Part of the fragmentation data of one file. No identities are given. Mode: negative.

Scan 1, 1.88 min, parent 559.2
large (above 30% of base peak) | 220.2 89.4 95.1 102.2 307.6 256.2 136.9 60.5

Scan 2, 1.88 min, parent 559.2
large (above 30% of base peak) | 361.2 504.4 220.2 276.2 259.0 447.4 50.6 93.4 51.5

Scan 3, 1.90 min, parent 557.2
large (above 30% of base peak) | 215.2
medium (10-30%) | 361.2 413.1

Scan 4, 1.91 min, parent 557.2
large (above 30% of base peak) | 220.2 282.4 550.0 88.5 101.7 153.7 495.1 71.2 60.0 53.1

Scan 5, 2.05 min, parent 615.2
large (above 30% of base peak) | 215.0 327.1
medium (10-30%) | 304.3 151.0 309.1 100.3 59.0 126.5
small (below 10%) | 191.1 340.0 69.1 68.3

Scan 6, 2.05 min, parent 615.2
large (above 30% of base peak) | 151.0 220.2 52.3 173.5 144.7 77.1 60.5 86.6

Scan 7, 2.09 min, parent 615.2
large (above 30% of base peak) | 220.2 172.3 165.9 105.6 91.5 102.3 60.1 131.4

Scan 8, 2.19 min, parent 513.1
large (above 30% of base peak) | 137.0 93.0
small (below 10%) | 81.0

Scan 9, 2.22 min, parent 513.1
large (above 30% of base peak) | 137.0 93.0
small (below 10%) | 220.2 88.2 230.5 111.6 67.7 467.8 135.8 59.3 63.9 85.2

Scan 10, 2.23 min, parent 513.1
large (above 30% of base peak) | 93.0
medium (10-30%) | 220.2 220.3 320.3 117.4 137.0 121.5 162.9 81.8 53.9

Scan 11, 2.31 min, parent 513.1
large (above 30% of base peak) | 220.3 137.0 91.6 121.7 317.0 77.3 61.6 169.3 72.4 199.6

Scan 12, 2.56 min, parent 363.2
large (above 30% of base peak) | 131.0 99.9 103.0 220.2
medium (10-30%) | 59.0 76.7 201.5 120.4 71.9 101.7 122.9

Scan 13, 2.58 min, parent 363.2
large (above 30% of base peak) | 59.0 131.0 99.9 159.0
medium (10-30%) | 220.2 228.7 260.6 103.7 57.8 193.6

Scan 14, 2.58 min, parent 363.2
large (above 30% of base peak) | 131.0 59.0 103.0 99.9
medium (10-30%) | 199.4 188.0 88.9 129.3 74.1 195.0 115.4 184.8

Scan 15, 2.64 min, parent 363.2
large (above 30% of base peak) | 59.0 131.0
medium (10-30%) | 99.9 220.3
small (below 10%) | 176.2 76.3 59.6 213.3 132.0 64.2

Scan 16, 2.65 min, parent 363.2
large (above 30% of base peak) | 59.0 159.0 216.6
medium (10-30%) | 279.2
small (below 10%) | 99.9 148.9 131.0 245.0 78.4 124.8

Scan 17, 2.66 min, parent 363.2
large (above 30% of base peak) | 59.0
medium (10-30%) | 159.0 131.0 220.2
small (below 10%) | 220.3 99.9 225.2 81.1 54.1 78.5

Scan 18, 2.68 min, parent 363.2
large (above 30% of base peak) | 59.0 159.0
medium (10-30%) | 131.0 99.9 220.2 220.2 66.3 102.6 142.6 195.9 114.5
small (below 10%) | 56.2

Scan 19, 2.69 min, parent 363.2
large (above 30% of base peak) | 59.0 159.0 216.6
medium (10-30%) | 216.6 279.2 304.3 80.2 81.4
small (below 10%) | 196.7 68.3 180.6 50.5

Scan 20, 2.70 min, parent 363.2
large (above 30% of base peak) | 131.0 99.9 59.0 103.0
medium (10-30%) | 184.9 113.1 85.5 71.6

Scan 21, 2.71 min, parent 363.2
large (above 30% of base peak) | 159.0 59.0 216.6
medium (10-30%) | 131.0 67.0 203.9 164.9 101.2 264.8 97.4

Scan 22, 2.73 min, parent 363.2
large (above 30% of base peak) | 216.6 159.0
medium (10-30%) | 59.0 71.3 122.3 99.9 187.0 332.3 101.9 93.6 66.8 133.0

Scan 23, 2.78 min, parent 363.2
large (above 30% of base peak) | 216.6 159.0
medium (10-30%) | 99.9 204.8 142.0 54.2 122.5 68.8

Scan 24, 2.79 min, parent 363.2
large (above 30% of base peak) | 131.0 159.0 220.2 99.9 143.3 83.5 316.6 97.5 149.5 151.5 149.4 103.4

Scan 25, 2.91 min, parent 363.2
large (above 30% of base peak) | 159.0 216.6
medium (10-30%) | 131.0 108.8 52.1 157.7 216.6 58.0 136.5 158.9 146.2 236.9

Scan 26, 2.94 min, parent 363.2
large (above 30% of base peak) | 131.0 159.0 220.2 99.9
medium (10-30%) | 90.5 100.9 57.8 78.7

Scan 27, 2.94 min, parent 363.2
large (above 30% of base peak) | 131.0 99.9 103.0 220.3
medium (10-30%) | 138.7 50.3 149.8 190.4

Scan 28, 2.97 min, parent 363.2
large (above 30% of base peak) | 131.0 103.0 99.9 220.2
medium (10-30%) | 133.3 72.3 112.8 73.6

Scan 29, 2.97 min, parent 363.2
large (above 30% of base peak) | 159.0 216.6
medium (10-30%) | 158.9 131.0 206.4 304.3 69.9 204.4 81.3 53.7

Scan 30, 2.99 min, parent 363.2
large (above 30% of base peak) | 131.0 159.0 99.9 220.3
medium (10-30%) | 220.2 308.8 91.7 300.6 51.6 137.9 63.9 50.1

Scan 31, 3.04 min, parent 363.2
large (above 30% of base peak) | 131.0 99.9 220.2
medium (10-30%) | 74.1 245.7 103.0 173.1 71.8

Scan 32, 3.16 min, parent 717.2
large (above 30% of base peak) | 137.0
medium (10-30%) | 179.0 93.0 239.1
small (below 10%) | 237.1 281.1 443.1 263.1

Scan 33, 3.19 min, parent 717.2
large (above 30% of base peak) | 137.0 93.0
medium (10-30%) | 179.0
small (below 10%) | 220.2 212.5 234.5 53.3 83.7 714.2 85.3

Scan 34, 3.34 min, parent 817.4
large (above 30% of base peak) | 220.2 350.9 82.2 179.2 171.1 123.5 334.8 164.2

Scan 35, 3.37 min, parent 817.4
large (above 30% of base peak) | 220.2 83.2 552.4 134.1 406.6 657.9 63.8 225.6 104.3 95.7

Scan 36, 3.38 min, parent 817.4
large (above 30% of base peak) | 220.2 321.1 217.7 275.9 183.9 300.6 99.0 226.3 376.6 58.6

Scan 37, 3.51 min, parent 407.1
large (above 30% of base peak) | 216.1
medium (10-30%) | 338.1 181.8 116.9 276.8 75.5 104.8 68.4

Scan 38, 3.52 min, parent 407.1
large (above 30% of base peak) | 251.1 220.2 71.6 82.3 158.5 246.8 54.5 62.7 68.9 51.5 84.1 200.1

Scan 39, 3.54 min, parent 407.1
large (above 30% of base peak) | 220.2 350.3 220.2 50.1 97.4 95.3 58.6 61.2 125.7 51.6

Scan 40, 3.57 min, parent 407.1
large (above 30% of base peak) | 216.1
medium (10-30%) | 247.4 246.1 75.1 98.3 65.7 98.2 57.4

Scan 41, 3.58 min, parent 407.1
large (above 30% of base peak) | 220.2 103.2 51.6 72.5 101.8 84.8 166.3 164.5 80.7 60.7

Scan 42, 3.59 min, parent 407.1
large (above 30% of base peak) | 220.2 91.7 329.3 57.5 129.7 122.2 76.9 119.7

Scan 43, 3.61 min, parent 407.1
large (above 30% of base peak) | 220.2 320.5 70.8 107.1 81.6 95.6 78.6 129.9 133.7 58.1 91.6

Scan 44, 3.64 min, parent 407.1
large (above 30% of base peak) | 216.1
medium (10-30%) | 182.1 95.6 229.5 304.3 175.6 103.9 159.4

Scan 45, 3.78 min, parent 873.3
large (above 30% of base peak) | 281.0 323.1 352.1 267.0 309.0 297.0 295.1 175.0
medium (10-30%) | 217.0 123.0 255.0 268.0 220.2 240.0 280.0 164.1 269.0 166.6 737.4 61.8 288.8 67.2

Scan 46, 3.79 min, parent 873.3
large (above 30% of base peak) | 367.1
medium (10-30%) | 352.1

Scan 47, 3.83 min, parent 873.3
large (above 30% of base peak) | 352.1 367.1
medium (10-30%) | 91.8 248.7 254.2 97.3 78.8 76.9

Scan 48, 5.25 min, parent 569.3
large (above 30% of base peak) | 220.2 399.7 222.6 163.7 451.0 325.3 274.1 74.6

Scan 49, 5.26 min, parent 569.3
large (above 30% of base peak) | 220.2 131.3 360.2

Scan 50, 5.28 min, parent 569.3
large (above 30% of base peak) | 220.3 383.6 170.8 412.8 404.8 167.4 68.1 241.9

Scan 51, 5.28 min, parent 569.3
large (above 30% of base peak) | 215.1 215.1
medium (10-30%) | 304.3 116.5 66.0 416.3 58.9 66.6 95.8 52.9

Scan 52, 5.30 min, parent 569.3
large (above 30% of base peak) | 304.5 220.3 256.4 264.5 130.2 100.2 92.9 74.9 145.1 203.9 61.7

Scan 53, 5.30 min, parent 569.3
large (above 30% of base peak) | 220.3 373.9 356.8 131.3 209.2 55.8 63.6 90.0 74.4 73.1

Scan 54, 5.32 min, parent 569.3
large (above 30% of base peak) | 220.3 236.4 125.2 388.9 351.4 110.4 280.6 426.2 148.7 163.9

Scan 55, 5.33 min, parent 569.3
large (above 30% of base peak) | 220.3 106.6 216.1 271.6 337.0 262.5 265.8 144.5

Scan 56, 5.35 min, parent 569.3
large (above 30% of base peak) | 220.3 174.5 216.3 438.9 197.4 82.6 238.0 117.9

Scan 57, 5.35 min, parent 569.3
large (above 30% of base peak) | 215.1
medium (10-30%) | 215.2 304.3 170.1 546.5 111.8 65.3 56.1 106.8 77.0

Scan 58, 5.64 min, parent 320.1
large (above 30% of base peak) | 217.1 125.7 61.8 112.6
medium (10-30%) | 210.6 168.7 82.0 84.0 122.9

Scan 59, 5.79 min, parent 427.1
large (above 30% of base peak) | 145.0 117.0 119.0 175.0
small (below 10%) | 220.2 227.1 301.0 417.6

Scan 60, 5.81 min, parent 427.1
large (above 30% of base peak) | 145.0 216.0 163.0 245.1
medium (10-30%) | 97.0 119.0 304.3 311.8 63.7 106.4

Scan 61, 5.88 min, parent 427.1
large (above 30% of base peak) | 145.0 117.0 119.0 220.2 185.7 97.0 112.8 87.2 63.8 58.0 59.5 105.4

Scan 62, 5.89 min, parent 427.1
large (above 30% of base peak) | 145.0
medium (10-30%) | 220.2 119.0 196.6 147.3 200.8 339.3 288.9 219.3 78.2 101.4

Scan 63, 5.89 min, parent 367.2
large (above 30% of base peak) | 97.0 220.2 234.6 315.4 98.1 143.0 174.7

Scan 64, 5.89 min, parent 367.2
large (above 30% of base peak) | 216.6 105.6 304.3 93.5 139.5
medium (10-30%) | 127.8 51.6 55.3 62.0 152.6 56.7 68.5 71.3 57.9 60.6 61.4 55.7

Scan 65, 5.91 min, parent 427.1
large (above 30% of base peak) | 119.0 220.3 117.0 145.0 173.6 158.4 130.4 69.8 124.6 101.5

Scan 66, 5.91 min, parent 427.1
large (above 30% of base peak) | 145.0 119.0
medium (10-30%) | 107.8 220.3 372.9 167.1 197.1 99.2
